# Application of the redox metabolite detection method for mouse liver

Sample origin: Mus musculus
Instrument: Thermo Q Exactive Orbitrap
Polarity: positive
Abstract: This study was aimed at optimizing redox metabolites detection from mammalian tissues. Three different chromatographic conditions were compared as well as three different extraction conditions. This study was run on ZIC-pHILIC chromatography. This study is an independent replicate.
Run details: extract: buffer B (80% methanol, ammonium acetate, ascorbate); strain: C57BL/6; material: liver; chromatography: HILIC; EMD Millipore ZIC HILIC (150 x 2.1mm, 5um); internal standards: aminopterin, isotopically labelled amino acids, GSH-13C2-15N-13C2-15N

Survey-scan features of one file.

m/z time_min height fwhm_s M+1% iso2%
169.134 10.45 4.1e4 18 - -
244.964 10.45 4.1e4 13 - -
224.084 10.45 4.1e4 22 - -
177.086 10.45 4.0e4 11 - -
358.980 10.45 3.9e4 22 - -
493.350 10.45 3.4e4 13 - -
370.052 10.45 2.9e4 15 - -
244.191 10.45 2.8e4 26 - -
225.196 10.45 2.4e4 24 - -
445.120 10.45 2.3e4 15 - -
176.165 10.45 2.2e4 9 - -
400.305 10.45 2.0e4 9 - -
177.157 10.49 1.5e5 28 - -
146.165 10.49 1.2e5 33 - -
136.950 10.49 7.7e4 24 - -
222.982 10.49 4.9e4 13 - -
612.181 10.49 3.1e4 15 - -
178.123 10.49 3.1e4 15 - -
287.221 10.49 3.1e4 13 - -
127.075 10.49 2.6e4 22 - -
191.128 10.49 2.6e4 13 - -
664.116 10.49 2.5e4 9 - -
150.998 10.53 7.1e4 20 - -
203.184 10.53 4.9e4 28 - -
207.972 10.53 4.2e4 11 - -
354.139 10.53 3.6e4 22 - -
708.487 10.53 3.2e4 15 - -
186.185 10.53 3.1e4 39 - -
488.301 10.53 2.9e4 9 - -
157.134 10.53 2.3e4 9 - -
232.140 10.56 1.9e5 13 - -
185.990 10.56 1.5e5 13 - -
262.151 10.56 9.3e4 11 - -
178.992 10.56 5.7e4 15 - -
148.025 10.56 3.1e4 55 - -
120.966 10.56 2.9e4 9 - -
125.107 10.56 2.8e4 15 - -
220.182 10.56 2.8e4 28 - -
116.002 10.56 2.6e4 20 - -
115.123 10.56 2.6e4 9 - -
118.068 10.56 2.2e4 9 - -
226.097 10.56 2.2e4 11 - -
164.008 10.60 1.7e5 15 - -
305.949 10.60 3.2e4 9 - -
252.159 10.60 3.1e4 35 - -
200.165 10.60 2.9e4 18 - -
107.070 10.60 2.9e4 24 - -
185.154 10.60 2.8e4 15 - -
263.123 10.64 6.9e4 11 - -
145.050 10.64 4.3e4 13 - -
177.085 10.64 4.3e4 11 - -
294.227 10.64 3.7e4 13 - -
283.967 10.64 3.7e4 11 - -
526.431 10.64 3.2e4 31 - -
380.337 10.64 2.8e4 11 - -
87.044 10.64 2.6e4 9 - -
220.178 10.64 2.4e4 9 - -
237.169 10.64 2.3e4 15 - -
550.217 10.64 2.1e4 20 - -
218.984 10.67 1.6e5 37 - -
305.000 10.67 1.6e5 24 - -
262.907 10.67 1.5e5 18 - -
109.028 10.67 9.9e4 15 - -
357.055 10.67 6.5e4 13 - -
335.135 10.67 5.1e4 15 - -
424.960 10.67 4.8e4 15 - -
316.961 10.67 4.0e4 18 - -
275.934 10.67 3.8e4 13 - -
611.183 10.67 3.5e4 42 - -
183.102 10.67 3.4e4 33 - -
327.253 10.67 3.2e4 37 - -
310.087 10.67 3.0e4 20 - -
298.992 10.67 2.9e4 18 - -
124.938 10.67 2.9e4 11 - -
401.066 10.67 2.1e4 9 - -
335.073 10.71 1.7e5 15 - -
631.149 10.71 8.6e4 13 - -
300.891 10.71 7.7e4 18 - -
203.007 10.71 7.5e4 59 - -
297.916 10.71 6.2e4 18 - -
220.925 10.71 6.1e4 74 - -
402.978 10.71 5.4e4 20 - -
177.211 10.71 5.0e4 85 - -
382.865 10.71 4.2e4 13 - -
207.005 10.71 4.1e4 15 - -
372.066 10.71 3.7e4 33 - -
573.491 10.71 3.5e4 35 - -
402.160 10.71 3.4e4 9 - -
358.980 10.71 3.4e4 15 - -
300.983 10.71 3.3e4 9 - -
265.180 10.71 3.2e4 33 - -
340.267 10.71 3.1e4 44 - -
138.055 10.71 3.0e4 26 - -
253.180 10.71 2.9e4 18 - -
128.071 10.71 2.7e4 15 - -
600.519 10.71 2.7e4 18 - -
476.322 10.71 2.6e4 9 - -
570.456 10.71 2.5e4 11 - -
653.130 10.75 4.9e4 13 - -
208.191 10.75 4.0e4 70 - -
260.011 10.75 4.0e4 35 - -
177.958 10.75 4.0e4 42 - -
132.102 10.75 3.1e4 28 - -
306.095 10.75 3.1e4 13 - -
195.968 10.75 3.1e4 11 - -
417.040 10.75 3.0e4 37 - -
364.136 10.75 2.8e4 11 - -
338.144 10.75 2.7e4 9 - -
214.180 10.75 2.6e4 9 - -
176.924 10.75 2.6e4 18 - -
472.339 10.75 2.5e4 9 - -
75.094 10.75 2.0e4 9 - -
177.141 10.78 1.7e5 33 - -
342.139 10.78 1.7e5 9 - -
309.129 10.78 1.4e5 9 - -
223.075 10.78 1.4e5 15 - -
276.155 10.78 1.2e5 15 - -
290.134 10.78 6.9e4 15 - -
409.183 10.78 5.0e4 42 - -
219.134 10.78 4.9e4 9 - -
437.345 10.78 3.9e4 50 - -
236.995 10.78 3.6e4 22 - -
74.099 10.78 3.4e4 9 - -
488.301 10.78 3.4e4 9 - -
221.111 10.78 3.3e4 9 - -
336.311 10.78 2.6e4 22 - -
125.107 10.78 2.3e4 18 - -
142.123 10.82 1.7e5 461 - -
225.016 10.82 6.9e4 13 - -
522.203 10.82 6.5e4 26 - -
214.047 10.82 6.3e4 15 - -
372.952 10.82 4.6e4 22 - -
336.105 10.82 4.3e4 18 - -
229.235 10.82 3.8e4 57 - -
169.134 10.82 3.6e4 15 - -
150.027 10.82 3.5e4 28 - -
236.113 10.82 3.5e4 37 - -
156.138 10.82 3.4e4 55 - -
112.051 10.82 3.3e4 24 - -
157.122 10.82 3.2e4 24 - -
117.102 10.82 3.0e4 70 - -
220.182 10.82 2.9e4 11 - -
374.062 10.82 2.9e4 13 - -
360.996 10.82 2.8e4 15 - -
139.075 10.82 2.7e4 20 - -
580.322 10.82 2.7e4 13 - -
178.123 10.82 2.6e4 9 - -
111.117 10.82 2.5e4 9 - -
126.091 10.82 2.3e4 24 - -
84.044 10.82 2.1e4 15 - -
252.992 10.85 1.6e5 20 - -
335.011 10.85 1.1e5 18 - -
181.008 10.85 1.0e5 24 - -
527.159 10.85 9.9e4 31 - -
140.995 10.85 9.6e4 13 - -
255.026 10.85 5.5e4 13 - -
432.988 10.85 5.1e4 13 - -
178.035 10.85 3.5e4 137 - -
291.047 10.85 3.1e4 9 - -
454.970 10.85 3.1e4 9 - -
176.136 10.85 3.0e4 9 - -
236.029 10.85 2.9e4 9 - -
127.039 10.85 2.8e4 9 - -
251.047 10.85 2.8e4 11 - -
200.201 10.85 2.7e4 9 - -
389.131 10.89 8.3e4 18 - -
346.040 10.89 7.0e4 31 - -
274.975 10.89 5.8e4 20 - -
139.039 10.89 5.1e4 11 - -
290.063 10.89 4.7e4 9 - -
469.049 10.89 4.2e4 11 - -
116.071 10.89 3.8e4 22 - -
144.102 10.89 3.7e4 13 - -
99.080 10.89 2.6e4 33 - -
225.196 10.89 2.5e4 9 - -
570.999 10.93 6.3e4 18 - -
303.047 10.93 6.3e4 18 - -
251.070 10.93 3.2e4 11 - -
468.389 10.93 2.9e4 15 - -
472.340 10.93 2.8e4 22 - -
177.142 10.96 1.8e5 9 - -
529.970 10.96 1.1e5 18 29 -
567.062 10.96 5.2e4 13 - -
291.155 10.96 5.0e4 11 - -
174.992 10.96 4.8e4 85 - -
551.953 10.96 4.5e4 9 - -
654.061 10.96 4.2e4 13 - -
125.096 10.96 3.9e4 57 - -
220.178 10.96 3.3e4 15 - -
168.123 10.96 3.0e4 13 - -
304.300 10.96 3.0e4 53 - -
128.071 10.96 2.9e4 24 - -
237.170 10.96 2.7e4 18 - -
138.091 10.96 2.7e4 26 - -
192.160 10.96 2.4e4 9 - -
327.253 10.96 2.4e4 9 - -
426.991 11.00 1.2e5 18 - -
253.118 11.00 4.3e4 11 - -
605.011 11.00 3.8e4 11 - -
240.142 11.00 3.1e4 9 - -
166.086 11.00 2.9e4 15 - -
545.950 11.00 2.9e4 13 - -
448.973 11.00 2.5e4 9 - -
340.394 11.00 2.3e4 9 - -
590.048 11.04 5.6e4 15 - -
177.086 11.04 4.5e4 26 - -
633.007 11.04 3.9e4 11 - -
191.066 11.04 3.3e4 9 - -
276.119 11.04 3.3e4 9 - -
221.998 11.04 2.9e4 11 - -
297.916 11.04 2.6e4 13 - -
305.145 11.04 2.4e4 9 - -
203.184 11.04 2.3e4 11 - -
109.101 11.04 2.3e4 33 - -
180.904 11.04 1.9e4 9 - -
221.111 11.07 4.8e4 9 - -
177.163 11.07 3.5e4 9 - -
372.066 11.07 2.8e4 13 - -
444.332 11.07 2.6e4 24 - -
193.159 11.07 2.4e4 13 - -
374.063 11.07 1.9e4 13 - -
90.091 11.11 6.2e4 35 - -
506.006 11.11 5.4e4 15 - -
177.091 11.11 3.0e4 9 - -
121.040 11.11 2.7e4 18 - -
408.029 11.15 1.5e5 15 - -
443.039 11.15 6.5e4 13 - -
430.011 11.15 4.0e4 9 - -
421.321 11.15 3.6e4 55 - -
442.042 11.15 3.3e4 13 - -
236.113 11.15 3.3e4 20 - -
125.038 11.15 2.7e4 9 - -
464.025 11.15 2.3e4 9 - -
518.432 11.15 2.2e4 11 - -
291.130 11.18 1.2e5 13 - -
135.081 11.18 3.2e4 15 - -
197.154 11.18 2.6e4 11 - -
247.227 11.18 2.0e4 11 - -
139.018 11.22 1.5e5 22 - -
372.545 11.22 1.2e5 15 44 -
646.077 11.22 5.6e4 9 - -
342.139 11.22 4.7e4 11 - -
118.094 11.22 4.0e4 94 - -
232.169 11.22 3.8e4 20 - -
90.055 11.22 3.3e4 9 - -
611.184 11.22 3.1e4 20 - -
322.295 11.22 3.0e4 46 - -
173.154 11.22 2.9e4 42 - -
109.028 11.22 2.8e4 15 - -
177.163 11.22 2.6e4 18 - -
178.123 11.22 2.4e4 18 - -
111.055 11.22 2.3e4 20 - -
177.141 11.26 1.9e5 26 - -
560.079 11.26 1.4e5 31 21 -
766.064 11.26 8.4e4 15 - -
333.058 11.26 8.0e4 18 - -
298.992 11.26 5.9e4 11 - -
360.996 11.26 5.3e4 15 - -
233.175 11.26 4.9e4 37 - -
83.086 11.26 4.8e4 278 - -
309.129 11.26 4.6e4 9 - -
306.094 11.26 4.5e4 15 - -
149.060 11.26 4.4e4 282 - -
294.227 11.26 4.2e4 72 - -
415.211 11.26 3.7e4 39 - -
190.050 11.26 3.5e4 33 - -
320.975 11.26 3.2e4 11 - -
153.128 11.26 2.7e4 24 - -
320.966 11.26 2.6e4 9 - -
332.999 11.26 2.6e4 24 - -
87.044 11.26 2.5e4 20 - -
351.068 11.26 2.5e4 11 - -
361.992 11.26 2.5e4 13 - -
118.068 11.26 2.3e4 11 - -
143.082 11.26 2.1e4 9 - -
427.095 11.29 1.5e5 15 - -
98.984 11.29 1.1e5 20 - -
340.010 11.29 9.0e4 13 - -
543.049 11.29 7.9e4 11 - -
402.978 11.29 7.8e4 15 - -
521.067 11.29 7.5e4 11 - -
565.031 11.29 6.7e4 11 - -
424.960 11.29 6.3e4 13 - -
326.983 11.29 6.0e4 15 - -
240.142 11.29 3.4e4 39 - -
418.942 11.29 3.3e4 11 - -
74.060 11.29 3.1e4 15 - -
72.081 11.29 2.4e4 15 - -
431.102 11.33 7.0e4 13 - -
449.077 11.33 5.7e4 11 - -
186.185 11.33 3.1e4 22 - -
251.070 11.33 3.0e4 11 - -
188.129 11.33 2.5e4 37 - -
155.118 11.33 2.3e4 13 - -
746.097 11.37 1.1e5 13 32 -
684.254 11.37 3.4e4 20 - -
102.055 11.37 3.1e4 24 - -
185.117 11.37 3.0e4 9 - -
122.060 11.37 2.5e4 22 - -
449.366 11.37 2.5e4 13 - -
124.059 11.40 4.5e4 61 - -
250.188 11.40 4.3e4 57 - -
394.352 11.40 3.9e4 22 - -
521.381 11.40 3.5e4 31 - -
253.180 11.40 3.5e4 44 - -
177.213 11.40 3.5e4 11 - -
105.104 11.40 3.2e4 15 - -
226.097 11.40 2.9e4 33 - -
557.246 11.40 2.6e4 15 - -
260.011 11.40 2.3e4 11 - -
655.170 11.44 7.2e4 15 - -
582.061 11.44 3.6e4 28 - -
123.117 11.44 3.5e4 88 - -
312.167 11.44 3.0e4 15 - -
176.924 11.44 3.0e4 13 - -
450.018 11.44 2.8e4 18 - -
179.064 11.44 2.7e4 15 - -
223.955 11.44 2.7e4 13 - -
177.157 11.48 1.3e5 22 - -
217.950 11.48 9.8e4 26 - -
192.050 11.48 5.0e4 15 - -
311.102 11.48 4.8e4 11 - -
689.210 11.48 4.7e4 24 - -
120.972 11.48 3.4e4 15 - -
135.081 11.48 3.1e4 11 - -
168.123 11.48 3.0e4 39 - -
206.067 11.48 2.9e4 13 - -
109.101 11.48 2.9e4 9 - -
214.180 11.48 2.9e4 20 - -
252.159 11.48 2.6e4 46 - -
408.272 11.48 2.6e4 18 - -
332.005 11.48 2.4e4 24 - -
142.086 11.48 2.3e4 18 - -
201.973 11.48 2.0e4 9 - -
238.898 11.51 4.3e4 22 - -
220.182 11.51 3.4e4 20 - -
537.099 11.51 3.3e4 15 - -
168.946 11.51 3.2e4 22 - -
236.897 11.51 2.8e4 20 - -
327.253 11.51 2.7e4 18 - -
226.904 11.51 2.6e4 15 - -
305.268 11.51 2.6e4 11 - -
222.921 11.51 2.6e4 13 - -
211.169 11.51 2.3e4 9 - -
336.310 11.51 2.0e4 9 - -
239.932 11.55 7.0e4 33 - -
177.086 11.55 4.4e4 31 - -
169.122 11.55 3.8e4 85 - -
137.984 11.55 3.7e4 24 - -
177.162 11.55 3.6e4 24 - -
265.180 11.55 3.4e4 42 - -
157.122 11.55 2.8e4 22 - -
72.081 11.55 2.8e4 11 - -
82.065 11.55 2.5e4 26 - -
374.063 11.55 2.4e4 9 - -
120.044 11.55 2.2e4 13 - -
177.157 11.58 1.6e5 35 - -
186.944 11.58 5.2e4 24 - -
101.060 11.58 3.9e4 57 - -
203.956 11.58 3.6e4 26 - -
99.080 11.58 3.0e4 22 - -
244.191 11.58 2.8e4 9 - -
252.123 11.58 2.6e4 20 - -
186.912 11.62 6.0e4 44 - -
234.918 11.62 4.5e4 20 - -
82.014 11.62 4.1e4 260 - -
268.893 11.62 3.7e4 24 - -
198.906 11.62 3.7e4 28 - -
117.139 11.62 2.9e4 24 - -
185.117 11.62 2.7e4 22 - -
437.345 11.62 2.7e4 22 - -
139.075 11.62 2.6e4 28 - -
372.066 11.62 2.3e4 13 - -
314.147 11.62 2.1e4 9 - -
118.069 11.66 2.0e4 20 - -
124.041 11.66 1.9e4 11 - -
177.142 11.69 1.9e5 46 - -
177.211 11.69 4.7e4 217 - -
138.055 11.69 3.2e4 46 - -
100.024 11.69 2.4e4 24 - -
175.144 11.73 7.6e4 22 - -
403.305 11.73 4.2e4 59 - -
182.190 11.73 3.9e4 103 - -
261.121 11.73 3.6e4 50 - -
251.047 11.73 3.3e4 31 - -
380.337 11.73 2.2e4 20 - -
234.077 11.77 1.9e5 28 - -
242.642 11.77 1.8e5 15 25 -
250.051 11.77 8.2e4 22 - -
330.073 11.77 6.3e4 22 - -
484.276 11.77 4.6e4 9 - -
701.086 11.77 3.4e4 11 - -
169.134 11.77 3.1e4 20 - -
573.491 11.77 3.1e4 15 - -
135.081 11.77 3.1e4 61 - -
176.136 11.77 2.9e4 22 - -
173.154 11.77 2.7e4 18 - -
193.159 11.77 2.2e4 11 - -
685.203 11.77 2.2e4 15 - -
679.105 11.80 1.1e5 18 27 -
